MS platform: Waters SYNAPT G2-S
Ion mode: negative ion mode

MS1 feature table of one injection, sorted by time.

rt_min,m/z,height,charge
5.74,293.150,6.1e2,-
5.79,375.164,2.1e3,-
5.79,453.136,1.6e3,-
5.79,361.186,8.4e2,-
5.85,423.126,1.7e3,-
5.85,391.159,1.5e3,-
5.85,447.127,1.1e3,-
5.85,235.043,6.7e2,-
5.85,228.009,6.4e2,-
5.93,315.126,1.6e3,-
5.99,325.128,1.8e3,-
5.99,469.166,1.7e3,-
5.99,259.154,1.5e3,-
6.07,263.128,1.9e3,-
6.07,443.153,1.8e3,-
6.07,522.198,1.6e3,-
6.07,348.147,1.2e3,-
6.07,497.236,1.0e3,-
6.13,185.118,2.2e3,-
6.13,257.139,1.7e3,-
6.13,445.169,1.3e3,-
6.13,507.147,7.5e2,-
6.21,456.167,1.9e3,-
6.21,473.201,1.8e3,-
6.21,463.216,1.6e3,-
6.21,519.243,1.1e3,-
6.21,433.152,8.5e2,-
6.21,421.151,6.8e2,-
6.27,457.169,2.0e3,-
6.27,357.155,1.7e3,-
6.27,449.236,1.7e3,-
6.27,459.186,1.5e3,-
6.27,511.217,1.2e3,-
6.27,459.202,1.1e3,-
6.27,209.118,1.0e3,-
6.27,399.164,9.7e2,-
6.33,350.162,2.1e3,-
6.33,535.309,9.5e2,-
6.41,276.126,2.0e3,-
6.41,395.131,1.3e3,-
6.47,522.232,2.0e3,-
6.47,525.231,1.9e3,-
6.47,295.154,1.8e3,-
6.47,507.277,1.7e3,-
6.47,501.231,1.6e3,-
6.47,547.274,1.0e3,-
6.56,487.217,2.0e3,-
6.56,103.004,1.5e3,-
6.56,373.185,1.4e3,-
6.56,439.232,1.4e3,-
6.56,327.217,1.4e3,-
6.56,443.063,1.2e3,-
6.56,479.113,1.0e3,-
6.56,545.259,1.0e3,-
6.56,375.201,9.7e2,-
6.56,517.262,8.6e2,-
6.56,374.164,8.6e2,-
6.61,423.164,1.7e3,-
6.61,610.356,1.5e3,-
6.61,549.193,1.3e3,-
6.61,481.168,8.1e2,-
6.70,281.140,2.2e3,-
6.70,461.182,2.2e3,-
6.70,232.059,2.2e3,-
6.70,369.227,1.5e3,-
6.70,325.165,1.0e3,-
6.70,485.200,9.7e2,-
6.70,435.164,9.5e2,-
6.70,385.222,9.4e2,-
6.76,449.274,2.1e3,-
6.76,251.165,1.9e3,-
6.76,315.181,1.6e3,-
6.76,453.248,1.4e3,-
6.76,523.215,1.2e3,-
6.76,485.272,1.2e3,-
6.76,353.196,1.2e3,-
6.76,301.202,1.0e3,-
6.76,131.035,9.8e2,-
6.76,493.206,8.7e2,-
6.82,267.159,2.2e3,-
6.82,563.284,2.1e3,-
6.82,321.169,1.8e3,-
6.82,475.251,1.6e3,-
6.82,285.170,1.3e3,-
6.82,491.212,1.1e3,-
6.82,373.259,1.1e3,-
6.82,451.195,1.1e3,-
6.82,371.242,1.1e3,-
6.82,403.232,9.7e2,-
6.82,490.268,9.6e2,-
6.82,390.194,8.7e2,-
6.82,500.255,8.0e2,-
6.90,339.180,1.8e3,-
6.90,351.180,1.6e3,-
6.90,503.284,1.6e3,-
6.90,157.014,1.4e3,-
6.90,429.248,1.2e3,-
6.90,327.180,1.1e3,-
6.90,513.231,8.6e2,-
6.96,402.194,1.7e3,-
6.96,401.216,1.7e3,-
6.96,487.290,1.3e3,-
6.96,329.195,9.4e2,-
7.04,351.217,1.7e3,-
7.04,471.220,1.7e3,-
7.04,341.196,1.6e3,-
7.04,283.154,1.5e3,-
7.04,325.201,1.3e3,-
7.04,183.139,1.3e3,-
7.04,399.200,1.2e3,-
7.04,443.263,1.2e3,-
7.04,513.303,1.2e3,-
7.04,455.262,1.1e3,-
7.04,417.247,1.1e3,-
7.04,501.305,1.0e3,-
7.04,323.185,8.4e2,-
7.04,490.214,7.4e2,-
7.10,225.060,2.0e3,-
7.10,501.267,1.8e3,-
7.10,551.281,1.6e3,-
7.10,457.242,1.3e3,-
7.10,543.278,1.2e3,-
7.10,489.305,1.0e3,-
7.10,529.299,9.6e2,-
7.10,333.206,9.3e2,-
7.18,433.241,1.7e3,1
7.18,351.162,1.7e3,-
7.18,531.219,1.6e3,-
7.18,195.139,9.5e2,-
7.18,331.189,9.5e2,-
7.18,275.125,9.1e2,-
7.18,130.966,8.3e2,-
7.18,239.164,5.0e2,-
7.24,475.290,2.2e3,-
7.24,345.190,2.1e3,-
7.24,246.073,9.5e2,-
7.24,541.260,9.1e2,-
7.24,431.263,8.8e2,-
7.24,531.315,8.5e2,-
7.24,339.216,6.6e2,-
7.24,470.278,6.3e2,-
7.24,541.297,6.0e2,-
7.30,503.320,2.1e3,1
7.30,477.265,2.0e3,-
7.30,393.190,1.8e3,-
7.30,609.360,1.5e3,-
7.30,459.259,1.3e3,-
7.30,277.142,1.1e3,-
7.30,369.192,1.1e3,-
7.30,595.180,8.7e2,-
7.30,515.318,5.3e2,-
7.30,549.266,5.2e2,-
7.30,239.902,3.6e2,-
7.38,467.225,2.2e3,-
7.38,469.242,2.0e3,1
7.38,445.278,1.6e3,-
7.38,337.163,1.2e3,-
7.38,482.282,6.8e2,-
7.38,329.233,5.8e2,-
7.44,561.230,2.0e3,-
7.44,221.118,1.6e3,-
7.44,291.159,1.4e3,-
7.44,457.279,1.0e3,-
7.44,433.280,9.0e2,-
7.44,289.141,5.8e2,-
7.44,547.251,3.6e2,-
7.44,146.960,3.0e2,-
7.52,209.154,2.1e3,-
7.52,371.206,2.1e3,1
7.52,479.263,1.9e3,-
7.52,269.175,1.3e3,-
7.52,279.159,9.2e2,-
7.52,351.182,8.8e2,-
7.52,483.294,8.3e2,-
7.52,337.201,5.6e2,-
7.52,531.180,5.5e2,-
7.52,361.199,4.6e2,-
7.52,415.190,4.3e2,-
7.52,429.205,3.9e2,-
7.57,279.613,2.1e3,2
7.57,257.175,1.6e3,-
7.57,471.294,1.0e3,-
7.57,209.118,9.8e2,-
7.57,593.366,8.7e2,-
7.57,459.295,7.0e2,-
7.57,377.232,6.3e2,-
7.57,381.192,6.2e2,-
7.57,329.196,5.2e2,-
7.57,505.331,5.2e2,-
7.65,197.154,2.2e3,-
7.65,381.227,2.1e3,1
7.65,473.271,2.0e3,-
7.65,469.278,2.0e3,-
7.65,465.207,1.8e3,-
7.65,425.253,1.0e3,-
7.65,551.300,9.9e2,-
7.65,399.182,8.1e2,-
7.65,516.293,7.3e2,-
7.65,252.161,7.0e2,-
7.65,449.217,5.5e2,-
7.65,246.076,4.7e2,-
7.65,401.198,4.4e2,-
7.71,446.288,2.1e3,-
7.71,409.185,1.2e3,-
7.71,600.224,8.3e2,-
7.71,211.169,6.4e2,-
7.71,375.199,4.3e2,-
7.71,551.279,2.3e2,-
7.71,174.864,2.2e2,-
7.77,343.211,1.4e3,-
7.77,385.220,1.2e3,-
7.77,379.209,9.1e2,-
7.77,472.293,7.9e2,-
7.77,463.231,7.4e2,-
7.77,480.278,5.5e2,-
7.77,485.309,4.4e2,-
7.77,383.240,3.9e2,-
7.77,283.190,3.0e2,-
7.77,421.220,2.4e2,-
7.85,326.186,2.1e3,-
7.85,223.170,6.4e2,-
7.85,423.238,5.2e2,-
7.85,473.310,5.2e2,-
7.85,295.190,2.6e2,-
7.85,260.916,2.5e2,-
7.91,385.223,7.3e2,-
7.91,206.897,3.8e2,-
7.91,271.191,2.3e2,-
7.91,128.930,2.0e2,-
7.99,241.180,6.0e2,-
7.99,399.235,5.9e2,-
7.99,284.148,3.3e2,-
7.99,240.910,3.0e2,-
7.99,311.221,2.4e2,-
7.99,192.911,1.6e2,-
7.99,441.283,1.4e2,-
8.04,326.904,2.6e2,-
8.04,256.846,2.2e2,-
8.04,238.931,2.0e2,-
8.12,267.144,2.1e2,-
8.18,271.062,5.4e2,-
8.18,213.016,2.8e2,-
8.24,333.136,1.6e2,-
8.32,315.252,1.6e3,-
8.32,343.247,6.4e2,-
8.32,266.149,3.8e2,-
8.32,353.089,1.3e2,-
8.37,473.280,2.6e2,-
8.37,187.941,2.4e2,-
8.45,336.141,3.5e2,-
8.51,271.226,8.5e2,-
8.51,102.949,4.5e2,-
8.51,367.213,2.0e2,-
8.59,251.131,7.3e2,-
8.59,295.227,5.7e2,-
8.59,174.864,2.8e2,-
8.59,146.922,2.8e2,-
8.65,311.168,8.4e2,-
8.65,179.055,2.5e2,-
8.70,121.029,2.4e2,-
8.78,297.242,1.8e3,-
8.78,343.248,1.2e3,-
8.84,275.026,4.1e2,-
8.84,257.211,4.0e2,-
8.84,332.918,2.1e2,-
8.84,327.251,1.7e2,-
8.84,200.858,1.6e2,-
8.92,269.211,7.4e2,-
8.98,328.903,4.7e2,-
9.06,367.246,8.1e2,-
9.06,192.928,4.1e2,-
9.06,267.197,1.4e2,-
9.11,255.196,6.3e2,-
9.17,283.227,4.3e2,-
9.17,353.200,3.9e2,-
9.17,260.916,2.9e2,-
9.25,297.242,1.8e3,1
9.25,365.229,3.3e2,-
9.25,244.082,2.0e2,-
9.31,307.194,1.8e3,1
9.31,377.271,9.4e2,-
9.31,150.915,5.8e2,-
9.31,396.889,5.2e2,-
9.31,365.234,3.5e2,-
9.39,297.153,1.3e3,-
9.39,190.928,8.6e2,-
9.39,154.947,5.0e2,-
9.39,294.829,4.7e2,-
9.39,317.952,3.1e2,-
9.39,834.760,2.9e2,-
9.39,688.824,2.5e2,-
9.39,468.819,2.3e2,-
9.39,772.716,2.3e2,-
9.45,194.905,2.1e3,1
9.45,102.957,2.0e3,-
9.45,337.204,1.7e3,1
9.45,326.902,7.1e2,-
9.45,546.836,3.7e2,-
9.45,750.794,3.4e2,-
9.45,205.937,3.0e2,-
9.45,448.837,2.1e2,-
9.53,165.979,7.8e2,-
9.53,442.891,7.3e2,-
9.53,258.916,6.5e2,-
9.53,177.903,6.0e2,-
9.53,432.194,5.8e2,-
9.53,256.845,5.6e2,-
9.53,746.791,5.4e2,-
9.53,176.895,5.1e2,-
9.53,614.822,4.1e2,-
9.53,407.186,3.9e2,-
9.53,199.850,3.8e2,-
9.53,212.003,3.3e2,-
9.53,180.899,3.3e2,-
9.53,196.025,2.4e2,-
9.53,111.009,2.1e2,-
9.59,271.227,1.8e3,-
9.59,427.178,1.2e3,-
9.59,216.854,9.0e2,-
9.59,410.860,7.0e2,-
9.59,426.829,4.8e2,-
9.59,630.792,4.5e2,-
9.59,596.838,4.0e2,-
9.59,374.812,3.8e2,-
9.59,195.050,3.4e2,-
9.59,546.831,3.3e2,-
9.59,646.770,3.3e2,-
9.59,254.925,3.3e2,-
9.59,562.802,3.3e2,-
9.59,462.876,3.1e2,-
9.59,172.991,2.9e2,-
9.59,814.687,2.4e2,-
9.59,768.703,2.4e2,-
9.59,792.859,2.0e2,-
9.59,165.041,2.0e2,-
9.59,764.768,1.6e2,-
9.59,161.986,1.5e2,-
9.64,274.885,1.6e3,-
9.64,206.898,1.0e3,-
9.64,588.895,8.2e2,-
9.64,118.927,7.6e2,-
9.64,394.889,7.3e2,-
9.64,306.823,7.1e2,3
9.64,426.833,5.8e2,-
9.64,290.857,5.1e2,-
9.64,146.939,4.9e2,-
9.64,578.866,4.4e2,-
9.64,698.779,4.3e2,-
9.64,100.925,3.9e2,-
9.64,181.071,3.9e2,-
9.64,704.725,3.8e2,-
9.64,332.843,3.7e2,-
9.64,300.811,3.6e2,-
9.64,316.874,3.6e2,-
9.64,172.941,3.1e2,-
9.64,834.743,3.0e2,-
9.64,400.830,2.9e2,-
9.64,477.196,2.9e2,-
9.64,384.861,2.5e2,-
9.64,227.997,2.4e2,-
9.64,484.791,2.3e2,-
9.64,416.803,2.3e2,-
9.64,512.877,2.3e2,-
9.64,706.732,1.8e2,-
9.72,431.191,1.3e3,-
9.72,478.846,5.0e2,-
9.72,584.808,3.7e2,-
9.72,179.055,3.3e2,-
9.72,228.902,3.3e2,-
9.72,840.708,3.3e2,-
9.72,766.762,3.3e2,-
9.72,444.888,3.2e2,-
9.72,646.855,3.0e2,-
9.72,272.883,2.5e2,-
9.72,724.871,2.2e2,-
9.72,184.915,2.1e2,-
9.72,796.726,1.6e2,-
9.78,238.835,1.4e3,-
9.78,222.841,8.5e2,-
9.78,652.794,3.8e2,-
9.78,376.903,3.6e2,-
9.78,788.678,2.1e2,-
9.86,308.915,5.4e2,-
9.86,562.809,5.0e2,-
9.86,730.729,4.2e2,-
9.86,198.864,3.8e2,-
9.86,798.716,3.8e2,-
9.86,578.779,3.6e2,-
9.86,732.813,2.6e2,-
9.86,554.860,2.5e2,-
9.86,526.761,2.5e2,-
9.92,200.858,1.7e3,-
9.92,374.906,8.5e2,-
9.92,114.934,7.7e2,-
9.92,494.819,6.0e2,-
9.92,510.879,5.1e2,-
9.92,568.833,4.5e2,-
9.92,244.975,3.9e2,-
9.92,460.863,3.6e2,-
9.92,296.890,3.5e2,-
